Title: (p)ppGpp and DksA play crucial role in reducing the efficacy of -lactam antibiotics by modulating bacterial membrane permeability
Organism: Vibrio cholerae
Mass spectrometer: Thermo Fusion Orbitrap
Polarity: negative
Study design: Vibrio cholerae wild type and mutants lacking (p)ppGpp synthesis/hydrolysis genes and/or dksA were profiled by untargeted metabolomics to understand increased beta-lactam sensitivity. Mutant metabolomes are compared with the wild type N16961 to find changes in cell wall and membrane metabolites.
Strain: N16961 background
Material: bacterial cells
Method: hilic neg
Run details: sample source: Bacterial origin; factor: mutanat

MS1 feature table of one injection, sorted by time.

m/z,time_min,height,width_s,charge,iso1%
94.0296,14.76,4.9e3,99,-,-
388.9129,14.79,6.1e3,277,-,-
360.9324,14.79,5.5e3,263,-,-
240.7982,14.82,4.9e3,64,-,-
75.0086,14.85,4.0e4,142,-,-
129.0555,14.85,3.8e4,18,-,-
392.9378,14.85,1.2e4,534,-,-
468.7922,14.88,6.5e3,32,-,-
174.9924,14.91,3.8e4,550,-,-
134.0471,14.91,3.4e4,67,-,-
135.0310,14.91,5.4e3,28,-,-
173.5508,14.94,6.0e3,16,-,-
143.0712,14.96,4.2e4,7,-,-
426.8007,14.96,4.9e3,53,-,-
75.0086,14.99,4.4e4,9,-,-
218.0065,14.99,1.0e4,175,-,-
140.0352,15.02,5.4e3,164,-,-
375.2754,15.02,4.8e3,14,-,-
176.9810,15.08,7.6e3,55,-,-
108.0202,15.08,5.1e3,102,-,-
184.9943,15.08,5.1e3,79,-,-
524.7716,15.11,6.6e3,49,-,-
194.9556,15.11,6.2e3,201,-,-
240.7982,15.11,5.1e3,53,-,-
262.8456,15.14,1.1e4,773,-,-
157.0869,15.17,3.8e4,132,-,-
129.0192,15.17,5.5e3,420,-,-
270.2158,15.17,5.1e3,34,-,-
98.9667,15.20,5.2e4,32,-,-
202.0263,15.20,1.0e4,259,-,-
460.7973,15.20,6.2e3,120,-,-
348.7863,15.20,5.1e3,363,-,-
532.8419,15.20,5.0e3,12,-,-
330.8798,15.23,6.7e3,18,-,-
534.8481,15.23,5.0e3,85,-,-
648.7908,15.23,5.0e3,55,-,-
522.7794,15.26,6.2e3,122,-,-
93.0092,15.29,7.8e3,18,-,-
202.0289,15.29,6.0e3,373,-,-
111.0086,15.29,4.9e3,231,-,-
143.0712,15.32,3.8e4,53,-,-
185.0819,15.32,7.4e3,72,-,-
108.9018,15.35,5.8e4,440,-,-
115.0399,15.35,4.4e4,21,-,-
88.0038,15.35,7.7e3,12,-,-
444.8231,15.35,7.4e3,19,-,-
622.7494,15.35,5.5e3,83,-,-
127.0011,15.38,3.5e4,27,-,-
396.8578,15.38,5.0e3,42,-,-
164.0208,15.38,4.8e3,129,-,-
123.0086,15.41,6.3e3,169,-,-
396.9797,15.41,4.9e3,27,-,-
203.0230,15.44,1.2e4,296,-,-
180.8400,15.44,8.2e3,109,-,-
134.9444,15.50,5.6e3,32,-,-
152.0464,15.50,5.3e3,122,-,-
372.8312,15.50,5.1e3,83,-,-
75.0086,15.53,4.4e4,32,-,-
83.0249,15.53,3.3e4,44,-,-
306.8535,15.53,5.5e3,97,-,-
133.9496,15.53,4.9e3,58,-,-
157.9941,15.58,5.2e4,128,-,-
564.7900,15.58,1.1e4,192,-,-
566.7694,15.61,5.2e3,180,-,-
312.9327,15.64,6.8e3,233,-,-
132.9818,15.67,1.2e4,490,-,-
125.9001,15.70,4.8e3,26,-,-
129.0556,15.73,3.9e4,18,-,-
187.0098,15.76,7.6e3,297,-,-
129.0304,15.76,5.2e3,171,-,-
115.0399,15.79,4.0e4,12,-,-
116.9723,15.82,5.1e4,9,-,-
134.0470,15.82,3.2e4,16,-,-
312.9270,15.85,5.5e3,130,-,-
135.0310,15.85,5.0e3,51,-,-
312.8487,15.85,4.8e3,47,-,-
127.0011,15.88,3.3e4,12,-,-
230.9235,15.88,7.7e3,58,-,-
173.5508,15.91,5.6e3,16,-,-
223.0824,15.93,6.9e3,26,-,-
228.0082,15.93,5.7e3,86,-,-
400.7579,15.93,5.5e3,19,-,-
510.9345,15.93,5.1e3,60,-,-
98.9667,15.96,5.2e4,35,-,-
115.0399,15.96,4.4e4,23,-,-
134.9444,15.96,5.9e3,111,-,-
392.8803,15.99,2.8e4,677,-,-
129.0556,16.02,3.9e4,30,-,-
171.1026,16.02,3.8e4,81,-,-
112.9991,16.02,7.7e3,44,-,-
330.8798,16.05,5.2e3,111,-,-
152.0464,16.05,4.9e3,56,-,-
102.0195,16.11,1.2e4,323,-,-
272.9697,16.11,5.3e3,376,-,-
155.0713,16.14,5.8e3,107,-,-
150.9479,16.14,5.5e3,321,-,-
110.0246,16.17,7.2e3,382,-,-
558.8924,16.17,5.2e3,49,-,-
94.0296,16.17,4.8e3,130,-,-
299.0026,16.22,7.7e3,130,-,-
231.0062,16.25,6.1e3,18,-,-
155.0461,16.25,5.7e3,467,-,-
115.0399,16.28,3.7e4,7,-,-
83.0249,16.28,3.3e4,49,-,-
662.7675,16.31,6.5e3,32,-,-
116.9723,16.37,5.3e4,46,-,-
101.0242,16.40,6.1e4,149,-,-
115.0399,16.40,3.9e4,18,-,-
129.0555,16.40,3.6e4,9,-,-
98.9667,16.46,5.0e4,26,-,-
474.2218,16.52,4.9e3,67,-,-
143.0210,16.61,4.8e3,235,-,-
348.7863,16.64,4.9e3,105,-,-
143.0712,16.69,3.7e4,11,-,-
135.0310,16.72,5.1e3,51,-,-
192.9586,16.75,1.5e4,369,-,-
286.8901,16.78,2.6e4,482,-,-
240.7982,16.78,4.9e3,42,-,-
145.0869,16.81,1.2e4,716,-,-
234.9759,16.81,1.2e4,702,-,-
171.0661,16.81,6.6e3,12,-,-
176.9359,16.81,6.0e3,74,-,-
141.0304,16.81,4.9e3,46,-,-
129.0555,16.87,4.1e4,7,-,-
662.7671,16.93,5.2e3,46,-,-
143.0712,16.96,3.7e4,12,-,-
387.2755,16.96,5.5e3,90,-,-
115.0399,17.05,4.4e4,39,-,-
83.0249,17.05,3.0e4,31,-,-
91.0035,17.05,1.3e4,298,-,-
272.9135,17.11,5.1e3,250,-,-
120.9276,17.14,5.5e3,28,-,-
336.8881,17.19,5.1e3,180,-,-
309.1709,17.19,4.8e3,32,-,-
98.9667,17.22,5.0e4,58,-,-
127.0147,17.22,8.6e3,153,-,-
410.9100,17.25,4.9e3,21,-,-
382.8865,17.25,4.9e3,30,-,-
116.9723,17.28,4.8e4,19,-,-
360.8227,17.31,1.1e4,582,-,-
163.0399,17.31,6.1e3,341,-,-
412.9574,17.34,7.9e3,184,-,-
314.9803,17.40,1.2e4,347,-,-
132.0301,17.40,5.6e3,152,-,-
114.0195,17.43,1.6e4,420,-,-
129.0556,17.46,4.2e4,47,-,-
221.0667,17.46,5.0e3,132,-,-
396.9800,17.46,4.8e3,49,-,-
127.0011,17.48,3.7e4,84,-,-
116.9723,17.51,5.1e4,9,-,-
83.0249,17.51,3.2e4,23,-,-
241.1810,17.54,7.1e3,245,-,-
444.8232,17.57,6.1e3,40,-,-
144.0665,17.63,7.8e3,114,-,-
183.1026,17.63,6.1e3,107,-,-
151.0511,17.63,5.3e3,116,-,-
159.1025,17.66,9.1e3,233,-,-
127.0011,17.69,3.4e4,12,-,-
236.9714,17.72,6.1e3,113,-,-
72.9929,17.78,1.5e4,222,-,-
115.0399,17.81,3.9e4,18,-,-
117.0192,17.87,1.8e4,323,-,-
328.9007,17.87,1.2e4,124,-,-
129.0304,17.87,5.7e3,92,-,-
112.0038,17.87,4.9e3,130,-,-
378.8856,17.87,4.9e3,126,-,-
131.0712,17.90,1.3e4,477,-,-
588.7513,17.90,4.9e3,34,-,-
143.0712,17.93,3.9e4,26,-,-
157.0869,17.93,3.8e4,27,-,-
134.0471,17.93,3.5e4,118,-,-
187.0975,17.93,7.2e3,191,-,-
506.7481,17.96,5.0e3,86,-,-
115.0399,17.99,4.3e4,23,-,-
98.0246,17.99,3.5e4,165,-,-
83.0249,17.99,3.0e4,69,-,-
372.8312,17.99,5.0e3,85,-,-
127.0011,18.02,3.5e4,26,-,-
85.0041,18.02,9.3e3,191,-,-
116.9723,18.07,4.7e4,14,-,-
378.9045,18.07,5.1e3,157,-,-
129.0556,18.10,3.9e4,28,-,-
157.0869,18.10,3.8e4,32,-,-
87.0086,18.10,1.8e4,610,-,-
386.8648,18.10,1.0e4,488,-,-
172.1059,18.13,6.9e3,25,-,-
330.8981,18.13,5.7e3,135,-,-
352.9192,18.13,5.6e3,161,-,-
143.9784,18.19,5.0e3,39,-,-
199.1340,18.22,1.1e4,580,-,-
420.7214,18.25,5.4e3,231,-,-
220.1469,18.28,2.7e4,257,-,-
103.0035,18.28,6.0e3,213,-,-
116.9723,18.31,4.8e4,19,-,-
129.0556,18.31,3.9e4,19,-,-
103.0399,18.31,8.0e3,117,-,-
566.7878,18.31,7.4e3,60,-,-
117.0555,18.37,1.1e4,454,-,-
134.8945,18.43,3.4e4,87,-,-
240.9164,18.43,9.2e3,307,-,-
127.0011,18.46,3.2e4,7,-,-
330.8798,18.49,5.5e3,66,-,-
426.8009,18.49,5.1e3,28,-,-
134.0471,18.51,3.3e4,20,1,10
136.9414,18.51,5.4e3,242,-,-
115.0399,18.54,3.9e4,27,-,-
129.0555,18.60,4.0e4,11,-,-
127.0011,18.63,3.1e4,11,-,-
157.0869,18.66,3.3e4,7,-,-
99.0086,18.72,9.4e3,644,-,-
143.9784,18.72,5.0e3,44,-,-
124.0402,18.78,1.4e4,489,-,-
121.0390,18.78,6.9e3,200,-,-
142.0508,18.81,7.9e3,210,-,-
136.0402,18.81,7.0e3,527,-,-
169.0869,18.81,6.7e3,150,-,-
143.0712,18.84,4.2e4,48,-,-
134.8945,18.84,3.0e4,18,-,-
310.9345,18.84,2.4e4,654,-,-
87.0198,18.84,6.0e3,57,-,-
98.9667,18.87,4.9e4,30,-,-
115.0399,18.87,4.6e4,20,-,-
145.0505,18.87,6.2e3,101,-,-
112.0038,18.87,5.0e3,55,-,-
101.0242,18.90,5.8e4,101,-,-
129.0556,18.90,4.1e4,21,1,8
127.0011,18.90,3.6e4,39,-,-
98.0246,18.90,3.5e4,41,-,-
157.0507,18.93,5.4e3,162,-,-
80.9166,18.96,6.1e3,71,-,-
290.9359,18.96,4.9e3,39,-,-
136.9225,18.96,4.8e3,30,-,-
484.8420,19.02,5.7e3,108,-,-
116.9723,19.05,4.8e4,39,-,-
352.9452,19.05,9.4e3,55,-,-
312.9269,19.08,5.6e3,96,-,-
115.0399,19.11,4.4e4,16,-,-
506.8888,19.11,6.2e3,39,-,-
98.0246,19.14,3.3e4,30,-,-
624.7464,19.14,5.2e3,73,-,-
100.0038,19.17,1.0e4,66,-,-
212.9893,19.17,8.4e3,124,-,-
116.9723,19.20,5.2e4,9,-,-
143.0712,19.20,4.1e4,73,-,-
129.0556,19.20,4.1e4,66,-,-
130.0508,19.20,7.2e3,41,-,-
622.7496,19.20,5.3e3,59,-,-
254.9680,19.23,1.9e4,754,-,-
116.0351,19.23,1.7e4,624,-,-
670.8378,19.26,4.8e3,50,-,-
304.8562,19.28,5.8e3,249,-,-
270.2077,19.28,5.6e3,23,-,-
158.0821,19.28,5.6e3,106,-,-
215.0328,19.28,4.8e3,52,-,-
101.0242,19.31,5.7e4,37,-,-
134.0471,19.31,3.6e4,55,-,-
84.0089,19.31,2.0e4,30,-,-
362.8201,19.31,8.6e3,74,-,-
148.0614,19.31,7.2e3,120,-,-
99.0198,19.31,6.2e3,85,-,-
141.0555,19.34,7.2e3,37,-,-
662.7672,19.34,4.9e3,113,-,-
115.0399,19.37,3.7e4,48,-,-
169.8771,19.37,1.9e4,97,-,-
167.9832,19.37,1.7e4,279,-,-
309.1747,19.37,1.2e4,9,-,-
295.2280,19.37,6.5e3,16,-,-
265.1481,19.40,4.8e4,12,1,15
160.9113,19.40,2.8e4,76,-,-
264.9609,19.40,1.4e4,284,-,-
113.0355,19.40,1.2e4,44,-,-
362.9380,19.40,8.4e3,62,-,-
157.0516,19.40,6.1e3,14,-,-
421.2270,19.40,5.5e3,11,-,-
132.0202,19.40,5.0e3,66,-,-
111.0086,19.40,5.0e3,64,-,-
158.9117,19.43,3.0e4,73,-,-
297.2437,19.43,1.9e4,18,-,-
409.1460,19.43,1.8e4,9,-,-
176.8433,19.43,1.1e4,99,-,-
97.0405,19.43,1.1e4,44,-,-
353.2005,19.43,8.2e3,9,-,-
385.1015,19.43,5.5e3,7,-,-
309.1532,19.43,5.3e3,7,-,-
241.2174,19.46,3.4e4,12,1,16
299.2594,19.46,1.1e4,14,-,-
271.2281,19.46,9.4e3,18,-,-
337.2057,19.46,7.7e3,9,-,-
220.9710,19.49,3.3e4,328,-,-
269.2124,19.49,2.3e4,752,-,-
167.8775,19.49,2.0e4,190,-,-
222.9681,19.49,1.8e4,124,-,-
267.2332,19.49,1.5e4,9,-,-
423.1616,19.49,1.4e4,7,-,-
436.8706,19.49,7.5e3,92,-,-
114.9360,19.49,5.8e3,30,-,-
94.0296,19.49,4.8e3,142,-,-
269.2488,19.52,5.0e4,9,1,22
83.0249,19.52,4.9e4,44,-,-
108.0201,19.52,9.3e3,37,-,-
86.0246,19.52,8.4e3,35,-,-
202.9605,19.52,8.1e3,30,-,-
267.1968,19.52,4.8e3,21,-,-
352.2132,19.55,2.9e4,14,1,27
92.0252,19.55,1.3e4,50,-,-
330.1658,19.55,8.2e3,14,-,-
82.0296,19.55,8.1e3,37,-,-
148.0259,19.55,7.1e3,44,-,-
123.0198,19.55,5.7e3,55,-,-
152.0464,19.55,5.4e3,57,-,-
164.0464,19.55,5.0e3,28,-,-
234.1501,19.58,3.3e4,11,-,-
109.0406,19.58,2.8e4,48,-,-
224.1657,19.58,2.3e4,78,1,15
328.1687,19.58,2.2e4,12,-,-
172.0628,19.58,1.4e4,25,-,-
311.2958,19.58,1.4e4,12,-,-
118.0409,19.58,1.3e4,37,-,-
136.0515,19.58,1.0e4,30,-,-
122.0358,19.58,9.0e3,19,-,-
221.1548,19.58,8.0e3,18,-,-
107.0249,19.58,7.9e3,27,-,-
134.0358,19.58,7.9e3,18,-,-
178.0622,19.58,6.9e3,28,-,-
124.0515,19.58,5.4e3,51,-,-
139.0512,19.58,5.2e3,82,-,-
208.9943,19.58,5.1e3,23,-,-
106.0409,19.61,3.5e4,30,-,-
95.0249,19.61,1.3e4,87,-,-
244.9612,19.61,1.1e4,76,-,-
171.0676,19.61,1.0e4,27,-,-
337.3114,19.61,9.6e3,12,-,-
120.0565,19.61,9.5e3,30,-,-
229.0018,19.61,8.2e3,97,-,-
130.0409,19.61,7.9e3,39,-,-
105.0456,19.61,7.7e3,20,-,-
338.8936,19.61,7.3e3,32,-,-
194.9058,19.61,7.2e3,57,-,-
148.0515,19.61,6.5e3,28,-,-
180.0877,19.61,6.4e3,140,-,-
123.0562,19.61,6.0e3,80,-,-
144.0566,19.61,6.0e3,25,-,-
91.0300,19.64,2.4e4,74,-,-
467.2441,19.64,2.0e4,11,-,-
228.0045,19.64,1.3e4,120,-,-
157.0519,19.64,1.1e4,25,-,-
132.0565,19.64,8.6e3,37,-,-
460.9153,19.64,8.5e3,41,-,-
206.1552,19.64,6.5e3,7,-,-
558.8924,19.64,5.2e3,37,-,-
172.9578,19.67,3.4e4,420,-,-
414.3592,19.67,1.1e4,11,-,-
542.7430,19.67,8.1e3,89,-,-
125.8989,19.67,6.2e3,44,-,-
182.8345,19.67,5.6e3,11,-,-
132.9000,19.67,5.4e3,74,-,-
196.9943,19.70,1.4e4,73,-,-
346.9283,19.70,1.1e4,30,-,-
125.9001,19.70,1.1e4,30,-,-
136.9910,19.70,8.0e3,145,-,-
442.9077,19.70,7.1e3,16,-,-
350.9223,19.70,5.7e3,20,-,-
444.8232,19.70,5.7e3,115,-,-
394.9051,19.70,5.4e3,9,-,-
384.8835,19.70,5.0e3,14,-,-
378.8924,19.70,4.8e3,16,-,-
252.8926,19.73,3.6e4,96,-,-
123.9019,19.73,2.0e4,32,-,-
534.8481,19.73,6.5e3,67,-,-
252.9787,19.73,6.0e3,28,-,-
416.8479,19.73,5.3e3,28,-,-
251.1484,19.73,5.3e3,18,-,-
568.7669,19.73,4.8e3,14,-,-
178.8429,19.76,1.1e4,129,-,-
189.0894,19.76,7.1e3,41,-,-
344.9312,19.76,6.4e3,23,-,-
409.3115,19.76,6.0e3,25,-,-
173.9574,19.76,5.0e3,73,-,-
459.3271,19.79,1.9e4,16,1,28
394.8595,19.79,1.3e4,137,-,-
468.8104,19.79,1.1e4,105,-,-
519.3482,19.79,8.0e3,16,-,-
298.8806,19.79,5.7e3,78,-,-
248.8688,19.79,5.7e3,21,-,-
132.0202,19.79,4.8e3,21,-,-
370.8334,19.82,1.8e4,716,-,-
334.8958,19.82,1.3e4,66,-,-
326.1108,19.82,6.0e3,137,-,-
446.7452,19.82,5.2e3,20,-,-
438.8680,19.82,4.9e3,103,-,-
156.0012,19.85,9.1e3,147,-,-
158.9700,19.88,4.4e4,27,-,-
134.8647,19.88,6.4e3,103,-,-
154.9472,19.91,9.7e3,18,-,-
232.9791,19.91,6.6e3,74,-,-
368.8358,19.93,2.9e4,724,-,-
136.8916,19.93,2.6e4,112,-,-
296.8825,19.93,2.0e4,78,-,-
164.0208,19.93,8.3e3,55,-,-
378.2280,19.93,7.3e3,73,-,-
